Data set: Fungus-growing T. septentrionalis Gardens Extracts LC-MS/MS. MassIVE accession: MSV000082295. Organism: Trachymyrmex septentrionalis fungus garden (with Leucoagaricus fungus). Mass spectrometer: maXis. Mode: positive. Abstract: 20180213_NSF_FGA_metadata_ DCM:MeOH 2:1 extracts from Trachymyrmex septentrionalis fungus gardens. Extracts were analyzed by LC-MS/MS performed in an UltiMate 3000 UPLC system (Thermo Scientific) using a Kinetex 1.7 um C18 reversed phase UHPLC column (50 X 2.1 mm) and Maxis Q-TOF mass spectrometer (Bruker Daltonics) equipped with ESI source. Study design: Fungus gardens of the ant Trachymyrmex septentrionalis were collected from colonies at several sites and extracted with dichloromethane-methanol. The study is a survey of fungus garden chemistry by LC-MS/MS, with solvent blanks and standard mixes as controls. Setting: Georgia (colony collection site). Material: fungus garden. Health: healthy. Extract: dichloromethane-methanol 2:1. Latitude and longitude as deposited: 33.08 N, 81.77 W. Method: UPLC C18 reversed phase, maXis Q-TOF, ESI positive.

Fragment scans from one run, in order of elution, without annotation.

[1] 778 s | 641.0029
290.936 (105), 504.144 (100), 552.601 (93), 558.733 (102), 601.936 (105), 602.019 (999), 603.028 (168), 619.958 (93), 638.941 (91), 641.002 (211)

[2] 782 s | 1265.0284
333.895 (89), 336.880 (83), 496.679 (84), 526.643 (89), 567.580 (80), 622.038 (170), 644.008 (999), 645.018 (279), 751.581 (79), 945.443 (81)

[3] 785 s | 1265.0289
298.232 (95), 369.757 (95), 540.723 (74), 588.696 (74), 622.027 (117), 644.011 (999), 645.004 (132), 705.975 (71), 739.972 (62), 944.664 (64)

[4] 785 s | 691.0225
540.008 (811), 541.008 (513), 582.015 (229), 602.024 (999), 603.023 (334), 622.030 (235), 638.986 (375), 648.978 (318), 649.981 (288), 675.957 (634)

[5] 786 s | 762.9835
518.014 (148), 540.008 (271), 602.024 (468), 622.031 (179), 677.966 (999), 695.992 (269), 721.958 (454), 722.965 (147), 739.967 (362), 740.968 (167)

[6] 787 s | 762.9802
540.008 (188), 602.042 (377), 675.969 (198), 677.967 (999), 679.971 (137), 695.980 (599), 696.975 (145), 705.970 (184), 721.955 (873), 739.966 (343)

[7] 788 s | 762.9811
393.971 (164), 540.010 (255), 602.025 (590), 677.958 (779), 695.977 (999), 696.975 (228), 721.961 (564), 722.040 (177), 722.964 (202), 739.947 (278)

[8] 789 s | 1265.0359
233.935 (96), 567.104 (99), 594.418 (109), 622.037 (223), 644.010 (999), 644.216 (121), 644.312 (114), 645.018 (236), 849.596 (141), 1129.648 (127)

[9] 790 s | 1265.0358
158.959 (86), 337.102 (75), 369.929 (84), 414.854 (106), 622.023 (181), 623.013 (83), 624.614 (98), 641.626 (86), 644.015 (999), 645.020 (289)

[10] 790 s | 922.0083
271.869 (88), 572.909 (75), 622.015 (108), 711.952 (132), 723.536 (108), 729.911 (61), 767.864 (102), 838.393 (102), 875.889 (214), 922.004 (999)

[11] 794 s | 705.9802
161.034 (87), 429.924 (88), 539.957 (90), 540.018 (105), 582.016 (130), 602.020 (729), 622.028 (100), 644.005 (999), 645.011 (112), 705.973 (226)

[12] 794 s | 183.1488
97.969 (999), 113.964 (388), 118.940 (191), 126.966 (204), 131.966 (92), 132.974 (155), 136.114 (134), 141.957 (123), 142.897 (118), 154.144 (120)

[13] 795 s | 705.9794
253.086 (118), 331.954 (147), 393.919 (117), 521.996 (159), 550.700 (107), 602.023 (233), 622.016 (366), 644.005 (999), 685.967 (172), 705.973 (485)

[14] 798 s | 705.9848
310.999 (131), 571.969 (190), 601.991 (242), 602.028 (424), 603.046 (154), 622.009 (207), 644.022 (999), 677.983 (237), 685.950 (133), 705.984 (276)

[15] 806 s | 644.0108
120.975 (99), 204.970 (115), 259.080 (70), 373.958 (73), 455.976 (111), 561.994 (87), 602.029 (201), 603.015 (93), 639.979 (159), 644.009 (999)

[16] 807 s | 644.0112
274.918 (139), 290.929 (97), 412.781 (116), 493.132 (101), 539.999 (181), 597.937 (93), 599.692 (93), 602.017 (98), 638.010 (131), 644.006 (999)

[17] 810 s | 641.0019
304.760 (155), 315.899 (151), 324.889 (194), 372.883 (143), 395.951 (168), 540.918 (168), 542.036 (219), 572.293 (198), 602.024 (999), 603.030 (290)

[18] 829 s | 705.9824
499.730 (184), 538.007 (162), 582.012 (254), 602.018 (613), 603.042 (212), 611.999 (200), 644.013 (416), 645.004 (278), 685.984 (281), 705.993 (999)

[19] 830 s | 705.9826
188.960 (117), 342.943 (125), 454.018 (128), 582.002 (139), 582.030 (138), 602.017 (261), 625.971 (119), 644.012 (999), 685.989 (116), 705.988 (877)

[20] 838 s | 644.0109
167.996 (135), 170.965 (135), 248.995 (137), 582.031 (224), 602.023 (850), 619.990 (148), 621.998 (156), 639.970 (221), 641.970 (127), 644.020 (999)

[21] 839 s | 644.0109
208.967 (78), 280.889 (65), 308.944 (82), 371.967 (80), 393.966 (67), 437.794 (74), 519.041 (88), 602.018 (369), 639.975 (117), 644.012 (999)

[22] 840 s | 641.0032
290.975 (131), 319.995 (120), 453.920 (110), 540.013 (269), 582.015 (308), 602.024 (999), 603.024 (336), 605.794 (115), 619.996 (123), 640.995 (188)

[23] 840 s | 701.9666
262.932 (98), 494.066 (116), 519.992 (137), 521.834 (156), 562.002 (128), 602.037 (407), 603.036 (119), 622.022 (286), 644.013 (999), 645.029 (213)

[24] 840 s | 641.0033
354.282 (73), 415.963 (89), 433.992 (85), 477.980 (75), 540.030 (71), 601.845 (95), 602.024 (999), 603.019 (213), 618.964 (81), 619.962 (89)
